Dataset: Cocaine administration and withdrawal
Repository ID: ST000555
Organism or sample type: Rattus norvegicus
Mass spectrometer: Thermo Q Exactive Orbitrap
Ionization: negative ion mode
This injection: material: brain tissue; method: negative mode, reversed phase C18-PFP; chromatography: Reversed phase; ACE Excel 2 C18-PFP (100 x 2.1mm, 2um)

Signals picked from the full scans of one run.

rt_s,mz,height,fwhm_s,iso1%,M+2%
323,558.4,2.3e6,3,-,-
324,546.9,8.0e5,2,21,-
324,558.0,4.9e5,2,-,-
324,621.3,1.6e5,2,34,-
324,291.4,1.6e5,2,21,-
324,612.3,6.5e4,3,-,-
324,496.4,4.6e4,2,-,-
324,267.3,8.7e6,1,18,2
324,609.8,1.9e5,2,37,-
324,534.9,1.2e5,2,-,-
324,546.2,1.0e5,2,-,-
324,632.9,8.4e4,1,34,-
324,329.2,2.0e7,1,23,6
324,658.7,6.1e5,1,47,-
324,661.3,9.3e4,2,-,-
324,846.7,4.3e4,4,-,-
325,286.5,8.1e4,1,-,-
325,483.4,7.6e4,2,-,-
325,317.3,6.3e4,2,-,-
325,522.3,8.8e5,2,33,7
325,221.2,1.7e5,2,18,-
325,840.1,4.3e4,8,-,-
326,305.2,9.6e6,2,23,3
326,353.2,6.6e4,2,-,-
326,902.3,5.2e4,4,-,-
326,874.8,4.3e4,2,-,-
326,637.1,4.2e4,3,-,-
326,255.3,8.2e7,2,18,2
326,510.9,1.8e7,2,29,4
326,510.2,4.5e6,3,-,-
326,560.9,1.3e6,2,-,-
326,597.4,3.4e5,1,29,-
326,301.0,3.0e5,2,-,-
326,367.6,1.5e5,2,-,-
326,534.8,1.2e5,2,-,-
326,533.4,8.3e4,2,-,-
326,588.1,6.4e4,1,-,-
326,314.2,3.8e4,4,-,-
326,572.0,3.8e4,2,-,-
326,601.0,5.0e4,2,-,-
